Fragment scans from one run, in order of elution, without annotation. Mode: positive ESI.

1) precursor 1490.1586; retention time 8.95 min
(1490.144,6) (825.651,5) (818.614,5) (786.591,9) (772.625,5) (762.677,6) (762.588,18) (761.582,38) (760.584,100) (759.564,8) (758.583,21) (744.581,6) (735.571,21) (734.563,30) (631.625,5) (368.141,4) (198.029,7) (184.075,10)

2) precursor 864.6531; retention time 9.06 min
(864.644,5) (678.548,4) (606.550,6) (605.541,5) (603.543,19) (387.282,5) (264.269,9) (185.077,6) (184.072,100) (86.095,5)

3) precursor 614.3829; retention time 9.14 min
(612.479,39) (521.515,17) (520.510,49) (502.496,19) (369.353,14) (368.351,30) (366.136,13) (265.270,20) (264.267,100) (252.271,9) (205.085,9) (204.085,65) (186.079,25) (169.068,14) (168.063,65) (144.063,18) (138.055,67) (104.106,9)

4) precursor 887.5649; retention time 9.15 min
(630.554,7) (629.546,35) (628.541,100) (627.531,90) (626.519,10) (625.519,12) (548.537,19) (398.014,8) (342.305,16) (341.310,24) (283.025,7) (269.225,12) (267.273,10) (203.177,11) (185.077,8) (184.072,86) (155.011,8) (85.103,8)

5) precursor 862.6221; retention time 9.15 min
(862.634,9) (860.624,11) (802.526,5) (677.554,6) (675.511,6) (605.558,8) (603.528,29) (601.524,6) (521.498,5) (520.503,10) (317.065,6) (264.274,5) (187.163,5) (184.073,100) (177.127,5) (177.107,5) (162.956,5) (146.981,5)

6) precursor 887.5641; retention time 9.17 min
(772.637,15) (631.543,9) (630.541,9) (629.552,22) (628.537,49) (627.535,100) (626.507,11) (625.511,23) (542.276,8) (530.528,11) (341.305,54) (283.012,9) (203.181,18) (185.075,8) (184.073,85) (149.136,8) (123.116,8) (105.084,9)

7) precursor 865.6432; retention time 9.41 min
(862.610,4) (859.530,4) (811.548,4) (606.549,5) (605.543,6) (604.539,8) (603.534,10) (601.504,5) (405.201,5) (337.268,5) (264.271,12) (185.078,10) (184.073,100)

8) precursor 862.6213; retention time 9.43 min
(860.613,11) (859.587,6) (801.550,4) (678.561,5) (605.557,5) (603.538,15) (521.523,8) (520.515,10) (264.267,5) (185.078,9) (184.072,100) (146.986,5) (124.996,4)

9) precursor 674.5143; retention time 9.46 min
(577.517,7) (533.492,10) (504.406,7) (428.197,6) (399.203,7) (337.270,6) (311.261,14) (285.240,9) (279.269,13) (251.231,6) (247.215,9) (185.076,9) (184.073,100) (167.055,6) (141.089,9) (139.073,7) (134.036,9) (109.028,11)

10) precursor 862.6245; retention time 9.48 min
(860.607,6) (859.589,4) (844.608,8) (802.564,6) (603.536,11) (601.516,6) (521.518,7) (520.503,14) (393.183,4) (381.216,4) (264.267,13) (252.268,6) (216.058,5) (186.079,8) (185.077,12) (184.074,100) (146.983,5) (126.004,4)

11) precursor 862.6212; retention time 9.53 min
(860.616,5) (844.604,7) (801.553,4) (677.542,7) (603.534,10) (520.515,10) (264.272,8) (186.075,6) (185.075,19) (184.072,100) (146.981,11) (86.097,5)

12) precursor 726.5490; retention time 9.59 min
(668.490,10) (667.484,55) (666.481,100) (587.534,17) (586.525,15) (585.520,31) (543.494,35) (542.489,90) (392.293,18) (363.287,21) (361.277,18) (339.287,53) (338.275,25) (337.272,98) (307.296,12) (185.076,10) (184.074,58) (146.982,11)

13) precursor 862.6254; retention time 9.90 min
(862.618,5) (860.628,10) (859.608,7) (858.606,5) (845.612,5) (742.575,7) (721.645,8) (603.543,5) (540.538,7) (522.518,4) (520.509,10) (387.284,15) (313.258,5) (264.270,10) (211.205,4) (186.076,7) (184.072,100) (126.011,5)

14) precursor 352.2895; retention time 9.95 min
(265.275,20) (264.269,74) (256.262,5) (185.075,13) (184.073,100) (125.001,9) (98.983,4) (86.096,5)

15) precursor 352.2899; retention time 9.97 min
(265.271,15) (264.268,52) (184.072,100) (125.001,19)

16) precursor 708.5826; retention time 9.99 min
(186.078,11) (185.076,24) (184.073,100)

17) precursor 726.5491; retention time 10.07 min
(726.557,21) (667.484,34) (666.480,96) (587.536,18) (585.518,32) (543.492,35) (542.489,97) (392.292,12) (362.273,16) (361.272,52) (339.288,35) (338.274,18) (337.271,94) (307.297,12) (186.078,14) (185.077,26) (184.072,100) (146.982,12)

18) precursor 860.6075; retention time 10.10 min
(858.722,8) (857.713,11) (856.705,6) (527.299,5) (519.493,9) (518.491,22) (500.479,6) (471.235,5) (263.259,4) (262.253,10) (186.075,7) (185.076,14) (184.074,100)

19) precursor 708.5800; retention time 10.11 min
(186.077,11) (185.076,22) (184.073,100)

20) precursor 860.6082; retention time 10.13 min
(858.710,5) (857.717,11) (856.716,7) (843.614,4) (842.605,7) (520.510,4) (519.498,7) (518.491,30) (500.481,7) (471.236,7) (262.253,19) (186.080,7) (185.076,15) (184.073,100)

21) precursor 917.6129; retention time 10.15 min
(914.647,23) (900.660,39) (743.575,24) (732.435,25) (710.534,30) (577.557,25) (576.575,100) (574.562,21) (559.560,34) (558.557,28) (471.238,58) (415.179,29) (282.283,26) (265.255,22) (264.270,68) (259.168,42) (255.248,22) (184.073,69)

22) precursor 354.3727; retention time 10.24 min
(354.372,100) (342.214,6) (285.294,17) (284.293,94) (264.305,9) (264.271,14) (200.201,7) (184.071,54) (149.129,6) (128.030,7) (125.000,22) (123.084,8) (117.107,8) (116.105,6) (102.092,11) (98.980,7) (95.086,6) (87.097,6)

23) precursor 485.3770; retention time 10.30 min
(485.372,20) (382.364,7) (327.289,25) (326.287,100) (309.275,7) (304.306,4) (292.297,8) (283.235,5) (269.304,5) (268.296,14) (266.285,6) (218.085,5) (200.074,4) (172.079,15) (140.106,7) (116.052,25) (97.102,4)

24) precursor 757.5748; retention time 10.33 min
(184.073,100)

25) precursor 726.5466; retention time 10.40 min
(668.489,12) (667.484,37) (666.483,78) (587.534,14) (585.519,30) (543.497,30) (542.488,94) (365.261,12) (364.260,21) (362.275,22) (361.273,90) (339.291,31) (338.276,24) (337.272,100) (279.266,12) (203.178,13) (185.077,14) (184.073,92)

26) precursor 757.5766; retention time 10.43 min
(337.271,4) (184.073,100)

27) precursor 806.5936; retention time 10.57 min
(804.550,5) (751.522,8) (750.504,5) (749.507,15) (627.529,6) (626.519,5) (625.516,11) (603.531,4) (361.271,5) (185.076,6) (184.073,100) (146.981,17)

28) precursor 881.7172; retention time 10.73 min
(879.710,7) (878.694,16) (185.075,11) (184.073,100)

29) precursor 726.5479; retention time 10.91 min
(667.481,26) (666.481,48) (585.520,12) (583.512,13) (543.491,34) (542.487,58) (392.291,17) (364.264,29) (362.275,25) (361.273,100) (339.286,21) (338.280,16) (337.273,60) (203.177,16) (186.076,12) (184.073,64) (146.980,11) (119.084,11)

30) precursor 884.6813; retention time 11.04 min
(455.338,6) (454.338,35) (453.333,100) (187.036,19) (184.074,10)

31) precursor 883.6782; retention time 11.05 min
(455.344,5) (454.337,29) (453.333,100) (187.037,23) (185.076,6) (184.074,29)

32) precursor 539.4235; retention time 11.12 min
(539.423,29) (381.339,38) (380.334,100) (323.347,17) (322.347,28) (319.154,11) (308.190,10) (283.280,16) (282.281,37) (267.090,11) (265.138,10) (237.179,10) (172.080,10) (134.025,9) (116.054,14) (109.098,11) (101.041,10) (85.033,13)

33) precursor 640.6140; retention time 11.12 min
(640.613,100) (638.615,13) (637.809,7) (529.455,7) (435.412,7) (423.211,8) (335.344,12) (333.354,10) (333.315,7) (306.279,7) (181.087,11) (169.042,8) (165.053,8) (151.148,7) (132.097,9) (123.113,8) (123.077,7) (109.104,9)

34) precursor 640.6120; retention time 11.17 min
(640.618,100) (638.604,9) (511.263,8) (449.170,8) (367.198,12) (336.351,10) (335.340,37) (333.325,50) (311.292,8) (308.296,12) (306.277,10) (282.312,8) (263.122,7) (253.104,10) (205.165,9) (189.160,11) (135.018,8) (132.100,8)

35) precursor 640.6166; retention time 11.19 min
(638.584,24) (620.659,27) (558.538,31) (496.232,20) (453.378,21) (365.159,21) (359.034,27) (339.293,33) (336.335,41) (335.338,100) (334.334,35) (333.319,40) (307.287,30) (305.157,22) (284.268,24) (283.261,40) (237.102,37) (221.145,22)

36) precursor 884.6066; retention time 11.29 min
(884.606,100) (882.742,5) (882.517,6) (881.707,12) (880.685,7) (828.555,7) (627.541,5) (510.346,5) (483.250,5) (437.171,6) (427.204,5) (414.328,8) (283.016,7) (186.076,6) (185.074,12) (184.105,5) (184.072,67) (179.103,5)

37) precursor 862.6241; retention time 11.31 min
(862.621,13) (860.629,13) (859.600,9) (846.642,6) (845.616,17) (844.616,22) (676.538,6) (521.510,24) (520.506,100) (503.504,10) (502.499,37) (449.282,7) (278.220,6) (265.270,24) (264.267,70) (185.075,9) (184.073,61) (146.980,13)

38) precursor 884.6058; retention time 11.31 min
(884.601,100) (882.724,8) (881.713,6) (880.726,17) (869.823,4) (497.232,5) (487.409,4) (462.367,4) (445.220,4) (387.297,7) (320.123,4) (297.254,4) (291.187,4) (283.017,8) (280.121,5) (195.095,4) (185.071,6) (184.074,69)

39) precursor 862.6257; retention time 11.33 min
(862.629,18) (860.614,7) (859.600,9) (845.623,11) (844.619,25) (801.529,6) (658.584,6) (521.509,35) (520.511,100) (504.497,8) (503.495,13) (502.495,21) (362.292,6) (282.280,12) (265.273,21) (264.267,79) (236.092,6) (184.073,58)

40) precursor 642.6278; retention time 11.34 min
(642.624,100) (640.620,51) (583.465,6) (525.209,7) (474.387,5) (449.538,5) (397.184,5) (394.324,5) (336.345,8) (335.343,32) (333.324,10) (308.288,9) (284.266,5) (266.297,5) (183.064,5) (181.082,12) (151.143,6) (83.084,5)

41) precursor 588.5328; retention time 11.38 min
(588.530,100) (574.583,7) (530.373,6) (481.413,6) (403.263,6) (379.281,7) (363.257,6) (323.150,7) (319.151,6) (307.188,7) (287.087,14) (253.142,6) (250.129,6) (184.074,8) (177.164,7) (151.151,6) (97.084,9) (85.060,8)

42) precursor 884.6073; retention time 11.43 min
(884.606,100) (882.707,2) (882.624,2) (881.716,2) (880.697,2) (831.614,2) (538.619,2) (468.213,2) (332.283,2) (283.291,2) (195.078,2) (187.078,2) (185.073,5) (184.116,2) (184.073,35) (146.984,2) (122.033,2) (101.073,2)

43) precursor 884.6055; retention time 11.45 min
(884.606,100) (881.735,3) (880.708,5) (703.595,2) (580.428,1) (473.294,2) (452.294,1) (406.178,1) (399.033,2) (305.999,2) (277.148,2) (270.136,1) (185.074,3) (184.072,27) (169.081,1) (148.085,1) (146.983,1) (123.041,2)

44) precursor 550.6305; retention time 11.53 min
(550.632,100) (418.336,7) (394.415,11) (376.399,7) (350.198,10) (323.149,8) (311.150,8) (309.176,13) (306.181,8) (292.176,7) (275.126,8) (265.276,7) (265.154,9) (249.193,8) (235.127,9) (198.058,8) (173.173,8) (161.098,11)

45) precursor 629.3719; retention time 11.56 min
(629.377,100) (537.507,9) (399.191,10) (369.151,8) (355.166,7) (353.259,7) (323.143,13) (307.153,7) (279.149,8) (275.119,9) (269.134,15) (269.099,8) (264.262,10) (253.111,8) (253.080,10) (251.083,8) (235.086,7) (213.111,8)

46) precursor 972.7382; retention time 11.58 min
(969.710,12) (956.755,10) (955.725,27) (955.638,6) (954.738,30) (794.689,7) (784.576,7) (684.493,8) (631.628,35) (630.616,100) (613.600,10) (612.607,33) (600.608,10) (282.276,22) (265.268,18) (264.265,35) (255.260,8) (252.265,13)

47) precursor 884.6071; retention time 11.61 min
(884.607,100) (882.752,1) (882.639,1) (881.708,1) (880.701,2) (825.552,1) (557.536,1) (546.517,1) (301.027,1) (277.134,1) (211.093,1) (186.078,1) (185.078,3) (184.111,1) (184.073,16) (124.998,1)

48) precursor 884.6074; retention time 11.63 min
(884.608,100) (882.729,1) (881.710,2) (880.701,1) (557.525,1) (498.453,1) (429.200,1) (291.154,1) (283.019,1) (245.071,1) (185.077,1) (184.074,13) (137.057,1)

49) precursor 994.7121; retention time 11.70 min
(994.713,100) (992.698,13) (844.604,8) (810.595,7) (792.576,5) (786.597,4) (766.933,6) (759.547,4) (521.514,12) (520.503,6) (446.117,4) (373.174,4) (353.153,4) (352.662,5) (349.232,5) (299.084,5) (221.148,5) (184.076,5)

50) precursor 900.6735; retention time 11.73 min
(900.686,13) (843.925,7) (842.592,9) (841.614,11) (835.630,6) (768.407,6) (718.608,6) (676.345,7) (620.289,6) (559.470,7) (487.266,6) (333.242,10) (297.077,7) (197.128,6) (184.071,100) (165.088,7) (162.072,10) (86.095,8)

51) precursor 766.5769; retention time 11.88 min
(710.513,6) (709.499,6) (707.506,12) (627.528,4) (605.616,4) (563.541,7) (185.070,6) (184.073,100) (164.004,4) (146.980,4) (86.095,5)

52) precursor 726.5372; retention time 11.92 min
(724.571,17) (666.480,13) (585.532,11) (543.497,9) (542.496,13) (390.273,12) (364.258,26) (363.303,8) (362.281,18) (361.271,100) (339.291,22) (338.276,13) (337.273,31) (279.265,10) (203.179,21) (184.070,33) (135.116,10) (121.099,10)

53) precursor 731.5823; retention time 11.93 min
(466.329,4) (392.290,16) (340.295,11) (339.288,29) (337.267,12) (184.072,100) (125.002,6) (121.098,5) (97.066,7)

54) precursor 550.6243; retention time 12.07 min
(550.626,100) (547.342,5) (399.312,4) (358.194,3) (351.189,3) (295.127,4) (291.237,4) (286.307,9) (284.299,4) (279.162,4) (277.145,4) (269.300,4) (268.301,13) (255.121,4) (253.077,4) (209.074,4) (125.082,4) (101.072,4)

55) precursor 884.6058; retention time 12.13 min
(884.607,100) (882.762,1) (882.680,1) (882.596,2) (881.508,1) (880.706,1) (819.606,1) (627.417,1) (556.528,1) (548.353,1) (547.356,1) (451.185,1) (409.238,1) (371.204,1) (327.378,1) (238.066,1) (184.073,10) (125.000,1)

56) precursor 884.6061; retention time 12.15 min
(884.609,100) (882.572,1) (881.723,1) (825.525,1) (824.521,1) (629.506,1) (557.548,1) (509.284,1) (344.164,1) (295.152,1) (294.253,1) (213.050,1) (199.110,1) (197.083,1) (186.087,1) (185.080,4) (184.073,9) (121.101,1)

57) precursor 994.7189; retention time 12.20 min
(994.712,100) (992.713,4) (804.543,4) (794.586,5) (792.573,6) (766.572,4) (765.781,4) (735.518,4) (683.470,4) (520.519,5) (513.343,3) (443.233,4) (413.234,4) (391.169,3) (297.080,4) (243.164,6) (169.079,3) (133.099,3)

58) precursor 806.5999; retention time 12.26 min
(749.517,5) (627.534,5) (625.523,5) (185.074,5) (184.072,100) (146.981,8)

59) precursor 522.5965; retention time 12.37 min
(522.595,100) (409.162,6) (363.306,9) (305.161,6) (304.245,7) (295.139,8) (279.158,8) (270.315,6) (263.126,10) (205.116,7) (195.103,10) (184.074,19) (181.137,8) (181.084,7) (123.046,10) (98.985,8) (87.098,8) (77.035,9)

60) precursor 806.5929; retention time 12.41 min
(751.523,5) (749.506,8) (625.518,7) (184.073,100) (146.980,10)

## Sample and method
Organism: Homo sapiens
MS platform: maXis
Study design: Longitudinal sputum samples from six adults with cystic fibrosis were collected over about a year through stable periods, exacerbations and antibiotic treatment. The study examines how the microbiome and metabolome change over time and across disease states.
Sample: extract: ethyl acetate and methanol; clinical group: cystic fibrosis; material: sputum; method: Bruker maXis Impact II, C18 reversed-phase LC-MS/MS
Data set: Longitudinal CF Sputum Samples
